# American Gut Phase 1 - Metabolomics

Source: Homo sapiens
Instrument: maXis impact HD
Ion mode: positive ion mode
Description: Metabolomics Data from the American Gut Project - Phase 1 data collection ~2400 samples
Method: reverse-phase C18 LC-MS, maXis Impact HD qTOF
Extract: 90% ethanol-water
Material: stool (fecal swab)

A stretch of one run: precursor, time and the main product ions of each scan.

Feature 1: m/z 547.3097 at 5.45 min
89.059,5|133.087,4|139.109,6|149.090,12|189.172,5|199.135,5|201.129,5|213.157,5
241.013,4|242.144,5|247.168,4|265.170,4|269.215,6|286.148,5|307.219,6|324.083,5
351.177,4|369.233,5|394.256,4|401.155,4|411.016,6|425.255,6|451.361,6|475.999,5
485.069,6|485.119,7|499.353,4|501.296,4|518.656,9|524.069,6|528.681,6|530.251,7
541.277,6|545.241,8|545.340,5|547.311,100

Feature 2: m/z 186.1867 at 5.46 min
85.062,9|111.083,5|163.973,10|181.947,11|186.186,100

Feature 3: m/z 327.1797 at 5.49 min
77.007,8|91.050,6|92.060,5|95.086,7|107.087,13|109.103,5|121.101,4|131.082,5
133.102,6|140.030,5|199.026,5|207.151,5|216.097,4|269.209,7|270.098,6|280.262,4
286.969,6|291.185,4|309.184,8|325.162,9|327.178,100

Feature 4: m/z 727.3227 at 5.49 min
93.954,12|121.105,9|129.072,8|143.088,10|151.077,8|167.087,8|177.162,9|207.138,7
223.151,10|225.167,9|226.151,8|237.151,8|276.158,13|285.180,11|286.178,8|305.253,9
345.211,8|357.164,12|359.193,10|366.212,10|371.165,13|388.145,8|408.175,10|413.272,31
425.230,14|433.123,9|457.077,8|545.287,14|605.288,10|665.318,18|667.293,53|668.291,16
669.290,8|687.344,10|725.330,50|727.315,100

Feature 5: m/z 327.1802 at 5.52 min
83.091,14|85.099,9|125.096,6|179.104,10|189.055,11|218.023,6|219.133,8|227.080,5
258.117,5|274.118,8|295.233,7|325.170,5|327.179,100

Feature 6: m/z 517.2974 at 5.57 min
93.073,9|133.105,9|147.057,14|157.103,10|187.152,7|194.114,7|195.139,7|199.002,9
212.153,11|215.176,9|222.763,8|227.101,7|227.205,14|241.191,8|264.273,6|265.274,12
273.022,6|276.013,9|291.195,7|305.168,6|321.251,9|323.298,8|371.160,7|392.988,10
412.225,8|415.253,6|453.099,8|453.152,9|453.196,7|454.221,11|469.338,6|475.092,7
483.996,13|509.325,8|515.404,11|517.298,100

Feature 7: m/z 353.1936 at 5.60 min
83.006,4|95.087,15|107.017,3|109.103,3|115.053,3|126.039,4|153.033,3|168.093,2
175.147,5|187.951,2|215.184,3|233.147,3|234.155,3|237.246,3|265.172,3|276.162,2
277.137,3|291.134,2|291.190,3|293.174,17|294.181,7|295.155,3|313.189,5|313.944,2
324.690,2|331.195,4|331.299,6|332.296,2|351.209,2|351.297,3|353.196,100

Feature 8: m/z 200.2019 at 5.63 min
88.077,5|102.093,10|128.106,4|149.167,4|156.139,4|157.163,3|164.152,5|176.980,6
200.202,100

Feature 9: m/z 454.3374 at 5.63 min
89.060,3|133.085,2|199.170,100|200.175,10|437.311,17|438.310,5|454.336,9

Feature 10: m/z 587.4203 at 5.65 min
89.061,6|133.086,6|177.114,2|199.171,100|200.174,12|569.391,21|570.395,7|584.279,4
587.420,18

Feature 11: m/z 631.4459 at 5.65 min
89.061,6|133.086,6|177.114,2|199.170,100|200.173,12|463.253,2|613.415,12|614.417,5
631.445,15

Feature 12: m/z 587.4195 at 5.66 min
89.060,4|133.086,4|177.112,2|199.170,100|200.174,12|569.391,10|570.395,3|584.274,3
587.419,13

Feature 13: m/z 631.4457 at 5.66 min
89.060,5|133.087,6|177.114,4|199.171,100|200.173,14|613.416,16|614.419,6|631.446,18

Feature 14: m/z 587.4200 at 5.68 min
89.061,4|133.085,4|199.170,100|200.173,11|569.389,14|570.394,3|587.420,14

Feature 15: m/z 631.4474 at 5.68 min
89.060,4|133.086,6|177.112,3|199.170,100|200.173,14|613.417,15|614.421,6|631.445,19

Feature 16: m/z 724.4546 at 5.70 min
199.167,3|201.176,1|295.275,1|313.275,2|354.115,2|371.163,3|385.177,2|403.195,1
537.824,1|551.308,3|552.304,2|703.463,2|720.503,2|724.454,100

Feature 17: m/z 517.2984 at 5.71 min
97.064,3|127.000,3|127.076,2|129.070,2|132.074,4|134.104,2|144.080,3|159.119,2
163.151,2|171.141,3|173.131,2|184.075,6|199.023,4|199.170,4|243.199,2|275.197,2
278.997,2|295.141,2|312.141,2|320.031,2|381.179,4|381.260,3|400.280,2|419.187,4
433.226,2|434.215,2|440.261,2|446.140,2|450.169,4|462.283,2|468.303,4|475.201,2
478.156,3|503.215,3|515.336,5|517.297,100

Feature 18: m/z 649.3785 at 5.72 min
81.071,11|87.043,8|100.050,5|109.031,6|120.082,9|121.104,5|131.088,4|181.105,5
183.125,5|199.170,11|200.176,7|203.175,5|207.101,5|216.977,5|227.201,12|275.112,9
286.219,5|306.169,5|317.054,8|366.254,8|402.434,7|412.150,5|439.254,7|477.239,7
484.241,5|512.267,5|514.324,6|546.071,5|572.333,4|587.298,6|590.276,5|591.391,9
593.303,5|600.796,5|647.377,5|649.377,100

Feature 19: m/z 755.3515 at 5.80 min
95.091,10|117.090,9|145.094,7|157.104,11|168.099,8|175.023,9|187.150,8|197.128,11
253.195,10|263.000,9|309.130,9|309.228,8|313.219,8|394.163,8|395.216,10|409.038,10
421.772,9|454.275,8|575.277,13|633.311,8|635.314,25|636.306,10|671.332,8|693.372,14
694.341,8|695.318,46|695.396,9|709.007,9|710.311,8|749.770,8|751.366,10|752.402,14
753.368,85|753.477,8|753.516,8|755.349,100

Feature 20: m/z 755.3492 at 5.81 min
87.047,9|89.062,10|121.067,8|131.090,8|133.089,9|143.070,8|145.102,10|171.120,12
173.131,12|253.196,10|314.220,15|342.206,9|367.272,8|371.165,10|374.242,8|433.248,10
438.224,12|455.233,13|458.283,9|513.287,10|541.329,10|567.302,11|573.294,8|575.288,11
633.305,17|635.303,13|635.340,10|636.326,11|694.345,29|695.337,32|710.450,10|752.761,8
753.370,98|753.490,10|753.812,9|755.350,100

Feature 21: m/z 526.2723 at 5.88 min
95.089,6|109.103,5|119.086,13|129.016,6|147.119,11|148.117,5|149.134,5|177.109,6
187.169,4|203.180,29|204.186,5|213.156,6|221.189,8|225.178,8|285.186,18|339.292,15
343.227,6|345.204,35|346.203,10|371.224,7|386.258,6|394.263,5|405.225,47|406.204,10
406.229,9|411.163,6|463.272,9|464.276,6|465.246,95|466.250,21|467.258,5|477.089,5
511.384,11|523.291,26|524.283,24|526.276,100

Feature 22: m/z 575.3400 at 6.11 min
87.043,6|89.064,11|102.060,7|103.019,6|105.063,6|119.089,6|124.114,5|129.074,5
133.087,22|134.090,6|135.119,8|174.029,10|175.001,6|177.112,6|182.089,7|187.094,8
190.118,6|204.101,6|244.927,6|265.166,10|275.242,6|283.224,7|287.701,6|311.197,7
377.222,7|421.277,8|440.266,6|443.245,8|457.228,6|485.265,8|529.310,6|572.385,9
573.273,9|573.336,17|573.821,5|575.346,100

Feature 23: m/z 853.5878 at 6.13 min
133.086,6|150.136,5|173.082,3|175.099,4|199.148,4|253.167,3|296.197,3|301.142,4
355.255,4|383.848,4|385.176,5|389.250,3|422.157,4|464.217,3|494.288,3|497.308,3
513.275,4|525.266,5|733.341,4|745.084,4|758.484,5|765.446,3|772.407,3|778.598,6
793.679,3|795.416,9|795.470,5|796.431,3|813.537,3|814.228,6|817.475,4|826.922,3
850.641,5|850.983,3|851.607,3|853.591,100

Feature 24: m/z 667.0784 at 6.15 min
89.061,51|133.086,32|144.076,22|147.081,16|166.090,21|199.095,14|199.125,20|199.169,25
227.205,18|254.146,18|279.153,15|291.232,15|321.240,14|335.248,18|362.218,13|405.929,12
407.200,24|433.954,27|451.239,19|525.289,17|661.407,20|664.107,16|664.444,18|665.382,13
665.436,90|667.079,100

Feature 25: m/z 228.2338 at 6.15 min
116.109,8|121.103,6|163.937,5|200.210,5|228.234,100

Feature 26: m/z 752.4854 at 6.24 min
89.060,1|133.087,2|227.201,2|228.205,3|551.303,3|748.541,2|749.450,12|749.954,9
750.457,5|750.948,3|752.485,100

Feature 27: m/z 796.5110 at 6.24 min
133.087,2|227.201,3|228.204,3|595.330,3|792.566,3|793.473,10|793.550,2|793.978,6
794.483,3|796.511,100

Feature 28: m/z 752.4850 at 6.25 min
89.060,2|133.087,2|227.203,2|228.205,2|551.305,3|552.310,2|748.533,1|749.449,6
749.950,7|750.452,3|750.949,1|752.485,100

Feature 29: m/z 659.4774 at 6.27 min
89.060,5|133.087,6|177.114,3|227.202,100|228.205,14|641.448,7|642.449,3|659.477,15

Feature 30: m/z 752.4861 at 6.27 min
227.200,2|228.206,2|551.303,3|748.532,1|749.447,4|749.951,4|750.454,2|752.484,100

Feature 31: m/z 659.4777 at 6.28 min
89.060,6|133.087,6|177.113,3|227.202,100|228.205,16|641.448,15|642.450,6|659.477,26

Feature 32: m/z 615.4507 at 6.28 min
89.061,4|133.087,6|177.112,3|227.202,100|228.205,16|597.422,13|598.425,4|615.452,14

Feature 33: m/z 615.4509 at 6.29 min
89.060,5|133.086,6|177.113,4|227.202,100|228.205,16|597.421,16|598.425,6|615.450,18

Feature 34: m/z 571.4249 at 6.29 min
89.060,4|133.086,4|227.202,100|228.205,14|553.395,13|554.399,4|571.424,9

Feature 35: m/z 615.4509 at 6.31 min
89.060,4|133.086,5|177.112,2|227.201,100|228.205,15|597.421,12|598.424,4|615.451,14

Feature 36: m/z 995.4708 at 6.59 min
93.071,6|145.101,5|149.134,6|183.121,9|184.073,5|199.069,6|218.161,6|223.154,6
305.233,6|391.206,6|419.229,6|480.284,7|484.262,7|555.423,6|575.309,6|628.067,6
635.358,16|636.343,6|691.407,7|695.374,8|755.390,6|767.182,6|807.977,6|815.419,17
816.423,14|875.437,9|876.446,8|897.602,11|906.517,6|910.706,6|916.408,6|935.500,11
936.481,12|993.581,13|993.626,11|995.481,100

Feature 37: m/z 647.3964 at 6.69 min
89.063,1|133.086,2|143.091,2|201.167,1|215.186,2|221.156,1|227.200,3|229.196,1
239.203,1|261.186,1|279.223,1|321.189,1|321.240,2|325.264,2|329.238,2|349.235,1
395.230,1|407.759,1|415.300,1|447.215,2|465.315,1|471.277,2|473.806,1|485.014,1
501.234,1|584.398,1|588.785,1|601.394,2|621.344,1|641.159,1|643.453,2|644.018,2
644.460,2|645.126,1|645.415,7|647.397,100

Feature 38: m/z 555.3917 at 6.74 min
83.083,2|133.089,3|135.118,3|177.112,6|188.105,2|203.128,3|205.066,2|227.151,3
227.202,100|228.205,10|231.208,4|253.216,2|255.239,4|256.234,4|259.247,3|343.218,3
351.296,2|353.191,3|372.237,4|395.191,3|424.987,2|493.277,5|494.280,2|495.293,2
509.374,3|535.351,2|536.408,2|552.336,2|552.864,2|553.299,30|555.393,17

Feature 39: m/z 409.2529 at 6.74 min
83.011,7|137.131,6|171.134,6|177.167,9|181.057,6|221.781,6|289.209,6|291.276,7
349.234,18|349.273,9|350.244,5|371.185,5|375.293,6|409.258,100

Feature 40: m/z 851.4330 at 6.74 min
131.075,7|147.083,8|159.112,9|166.093,12|185.130,9|219.094,11|291.229,8|327.209,8
375.196,7|387.144,10|419.220,10|428.288,7|477.188,11|490.257,8|493.328,11|501.829,14
611.367,19|615.332,10|671.372,17|673.384,14|691.084,9|732.384,11|736.411,8|762.790,8
789.429,10|791.424,20|792.415,11|797.951,9|806.314,9|827.281,7|847.518,7|848.282,11
849.464,13|849.558,35|849.652,12|851.440,100
